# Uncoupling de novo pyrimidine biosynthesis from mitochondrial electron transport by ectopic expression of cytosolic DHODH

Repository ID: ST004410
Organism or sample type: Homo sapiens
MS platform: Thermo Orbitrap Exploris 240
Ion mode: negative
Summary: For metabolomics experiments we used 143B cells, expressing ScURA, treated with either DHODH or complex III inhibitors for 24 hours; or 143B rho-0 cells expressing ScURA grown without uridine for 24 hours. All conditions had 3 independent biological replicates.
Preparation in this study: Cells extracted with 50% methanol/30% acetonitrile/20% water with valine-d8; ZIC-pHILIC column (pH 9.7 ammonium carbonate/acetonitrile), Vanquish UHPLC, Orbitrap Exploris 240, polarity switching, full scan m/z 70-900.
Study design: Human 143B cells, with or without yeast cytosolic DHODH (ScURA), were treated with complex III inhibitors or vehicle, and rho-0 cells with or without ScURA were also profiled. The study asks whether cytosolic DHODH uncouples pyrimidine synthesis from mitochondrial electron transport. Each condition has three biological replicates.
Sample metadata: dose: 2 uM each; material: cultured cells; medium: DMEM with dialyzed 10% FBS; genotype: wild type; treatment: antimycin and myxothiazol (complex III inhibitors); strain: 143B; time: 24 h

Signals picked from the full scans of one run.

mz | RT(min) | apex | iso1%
237.134 | 15.41 | 2.3e5 | -
680.733 | 15.41 | 2.2e5 | -
529.809 | 15.41 | 1.7e5 | -
287.899 | 15.41 | 1.3e5 | -
61.011 | 15.41 | 1.2e5 | -
116.929 | 15.43 | 2.0e6 | -
60.990 | 15.43 | 5.2e5 | -
202.953 | 15.43 | 2.9e5 | -
314.900 | 15.43 | 2.3e5 | -
462.819 | 15.44 | 4.1e5 | -
87.009 | 15.44 | 1.6e5 | -
856.673 | 15.44 | 1.3e5 | -
302.890 | 15.44 | 1.3e5 | -
199.134 | 15.44 | 1.0e5 | -
61.015 | 15.44 | 9.3e4 | -
568.784 | 15.46 | 2.8e5 | -
90.971 | 15.46 | 1.6e5 | -
478.841 | 15.46 | 9.6e4 | -
760.716 | 15.47 | 2.7e5 | -
654.752 | 15.47 | 2.3e5 | -
88.040 | 15.47 | 1.3e5 | -
442.823 | 15.49 | 4.3e5 | -
381.854 | 15.49 | 3.2e5 | -
409.837 | 15.49 | 2.7e5 | -
281.161 | 15.49 | 1.8e5 | -
157.123 | 15.49 | 1.3e5 | -
434.836 | 15.51 | 5.8e5 | -
166.054 | 15.51 | 3.0e5 | -
656.753 | 15.51 | 1.6e5 | -
95.986 | 15.52 | 4.5e5 | -
486.815 | 15.52 | 3.5e5 | -
503.792 | 15.52 | 2.6e5 | -
253.217 | 15.52 | 2.6e5 | -
102.056 | 15.52 | 1.4e5 | -
609.757 | 15.54 | 2.1e5 | -
129.056 | 15.54 | 1.7e5 | -
619.765 | 15.54 | 1.7e5 | -
226.863 | 15.55 | 3.9e5 | -
446.823 | 15.55 | 3.6e5 | -
342.883 | 15.55 | 1.1e5 | -
401.850 | 15.57 | 4.7e5 | -
536.813 | 15.57 | 2.9e5 | -
224.166 | 15.58 | 2.7e5 | -
94.993 | 15.58 | 2.0e5 | -
674.725 | 15.58 | 9.9e4 | -
558.795 | 15.60 | 1.7e5 | -
165.041 | 15.60 | 1.7e5 | -
643.725 | 15.60 | 8.8e4 | -
495.805 | 15.61 | 2.9e5 | -
452.831 | 15.61 | 2.0e5 | -
521.787 | 15.61 | 2.0e5 | -
621.766 | 15.61 | 1.9e5 | -
184.961 | 15.61 | 1.8e5 | -
399.848 | 15.61 | 1.7e5 | -
60.986 | 15.63 | 5.1e5 | -
60.999 | 15.63 | 3.7e5 | -
513.800 | 15.63 | 2.5e5 | -
131.071 | 15.63 | 1.6e5 | -
101.061 | 15.65 | 1.4e6 | -
194.906 | 15.65 | 3.2e5 | -
297.244 | 15.65 | 1.6e5 | -
424.828 | 15.65 | 1.5e5 | -
566.782 | 15.65 | 1.5e5 | -
689.738 | 15.65 | 1.1e5 | -
380.851 | 15.66 | 3.4e5 | -
427.831 | 15.66 | 2.2e5 | -
450.810 | 15.66 | 2.1e5 | -
87.045 | 15.66 | 2.0e5 | -
541.783 | 15.66 | 1.8e5 | -
529.774 | 15.66 | 1.7e5 | -
82.030 | 15.66 | 1.1e5 | -
60.991 | 15.68 | 9.4e5 | -
91.022 | 15.68 | 8.0e5 | -
389.840 | 15.68 | 3.2e5 | -
460.817 | 15.68 | 2.8e5 | -
419.845 | 15.68 | 1.9e5 | -
235.121 | 15.68 | 1.6e5 | -
269.249 | 15.68 | 1.4e5 | -
586.778 | 15.68 | 1.4e5 | -
364.877 | 15.69 | 4.2e5 | -
480.814 | 15.69 | 2.5e5 | -
472.827 | 15.69 | 1.2e5 | -
128.997 | 15.69 | 1.0e5 | -
430.849 | 15.71 | 3.8e5 | -
574.769 | 15.71 | 2.7e5 | -
281.249 | 15.71 | 2.2e5 | -
407.835 | 15.72 | 2.9e5 | -
435.819 | 15.72 | 2.0e5 | -
96.009 | 15.72 | 1.4e5 | -
94.981 | 15.74 | 7.8e5 | -
470.841 | 15.74 | 3.6e5 | -
468.805 | 15.74 | 2.8e5 | -
552.787 | 15.74 | 2.7e5 | -
298.906 | 15.74 | 2.3e5 | -
340.858 | 15.74 | 2.0e5 | -
115.077 | 15.74 | 9.9e4 | -
568.761 | 15.76 | 2.2e5 | -
502.789 | 15.76 | 1.9e5 | -
374.849 | 15.76 | 1.9e5 | -
462.796 | 15.76 | 1.9e5 | -
